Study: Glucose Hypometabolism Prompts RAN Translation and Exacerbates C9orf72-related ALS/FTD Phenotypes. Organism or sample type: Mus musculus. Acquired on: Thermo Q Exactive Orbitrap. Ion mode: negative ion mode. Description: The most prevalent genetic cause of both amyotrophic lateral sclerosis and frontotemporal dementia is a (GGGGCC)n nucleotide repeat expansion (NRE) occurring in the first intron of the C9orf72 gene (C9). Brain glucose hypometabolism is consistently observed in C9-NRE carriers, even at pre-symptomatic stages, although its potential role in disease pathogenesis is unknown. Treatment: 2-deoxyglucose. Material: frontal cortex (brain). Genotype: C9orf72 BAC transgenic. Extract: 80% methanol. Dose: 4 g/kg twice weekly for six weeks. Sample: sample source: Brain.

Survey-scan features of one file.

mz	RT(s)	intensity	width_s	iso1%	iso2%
294.069	578	9.7e4	13	-	-
342.055	578	9.2e4	13	-	-
234.158	578	4.3e4	89	-	-
172.061	578	3.0e4	35	-	-
213.186	578	2.9e4	14	-	-
197.012	579	2.7e5	12	-	-
321.105	579	7.8e4	16	-	-
284.268	579	3.2e4	55	-	-
141.092	579	2.7e4	108	-	-
649.304	580	3.4e5	11	22	-
130.055	580	1.4e5	8	-	-
780.373	580	9.6e4	10	42	-
245.043	580	5.3e4	10	-	-
175.061	580	3.0e4	19	-	-
157.025	580	2.8e4	6	-	-
518.234	581	2.0e5	10	20	-
299.105	581	6.1e4	8	-	-
911.443	581	5.6e4	12	52	-
150.002	581	4.4e4	119	-	-
442.168	581	2.8e4	13	-	-
125.900	582	3.1e5	27	-	-
89.023	582	1.6e5	20	-	-
226.050	582	1.6e5	13	-	-
89.037	582	1.3e5	14	-	-
179.035	582	9.6e4	82	-	-
262.128	582	9.2e4	8	-	-
220.094	582	6.4e4	8	-	-
545.252	582	6.4e4	18	-	-
213.026	582	5.5e4	34	-	-
188.021	582	4.7e4	29	-	-
185.118	582	4.6e4	126	-	-
214.044	582	4.6e4	4	-	-
249.150	582	4.1e4	88	-	-
690.317	582	3.8e4	6	-	-
150.020	582	3.5e4	108	-	-
523.270	583	3.4e5	8	18	-
785.409	583	3.1e5	11	29	-
297.108	583	1.6e5	10	-	-
168.036	583	1.1e5	11	-	-
359.100	583	7.5e4	14	-	-
129.859	583	7.5e4	10	-	-
430.147	583	5.7e4	12	-	-
173.118	583	3.1e4	8	-	-
273.109	583	3.1e4	11	-	-
189.088	585	3.1e5	13	-	-
283.030	585	2.9e5	14	-	-
108.020	585	1.9e5	20	-	-
288.051	585	1.6e5	18	-	-
247.119	585	1.2e5	10	-	-
322.089	585	9.2e4	16	-	-
916.479	585	8.1e4	10	42	-
299.087	585	8.0e4	20	-	-
282.033	585	7.9e4	13	-	-
309.101	585	7.5e4	13	-	-
279.036	585	7.3e4	10	-	-
367.105	585	7.1e4	17	-	-
297.046	585	6.7e4	16	-	-
228.039	585	5.8e4	19	-	-
130.267	585	5.7e4	6	-	-
130.073	585	5.6e4	8	-	-
341.150	585	5.4e4	20	-	-
228.064	585	5.3e4	14	-	-
164.035	585	5.1e4	130	-	-
97.028	585	5.1e4	13	-	-
239.140	585	5.1e4	37	-	-
209.067	585	4.9e4	14	-	-
273.120	585	4.4e4	13	-	-
125.097	585	4.2e4	19	-	-
118.918	585	3.8e4	17	-	-
251.067	585	3.8e4	12	-	-
220.083	585	3.7e4	31	-	-
100.040	585	3.2e4	109	-	-
168.066	585	3.1e4	24	-	-
285.145	585	2.7e4	13	-	-
130.102	586	2.2e5	7	-	-
152.044	586	1.5e5	24	-	-
293.997	586	1.3e5	18	-	-
211.039	586	1.3e5	11	-	-
246.044	586	1.2e5	16	-	-
202.083	586	1.1e5	8	-	-
203.067	586	6.8e4	11	-	-
152.002	586	5.0e4	8	-	-
179.045	586	4.1e4	37	-	-
130.078	586	4.1e4	10	-	-
96.020	586	3.5e4	23	-	-
130.998	586	2.9e4	41	-	-
211.084	587	1.3e5	10	-	-
266.070	587	4.2e4	12	-	-
86.025	587	3.7e4	56	-	-
228.030	587	3.4e4	16	-	-
126.056	587	3.4e4	69	-	-
304.981	587	3.0e4	7	-	-
195.044	587	2.9e4	11	-	-
427.147	587	2.8e4	7	-	-
445.157	587	2.6e4	7	-	-
122.025	588	2.6e5	36	8	-
190.072	588	8.2e4	11	-	-
143.046	588	6.7e4	13	-	-
248.071	588	3.6e4	8	-	-
171.041	588	3.2e4	13	-	-
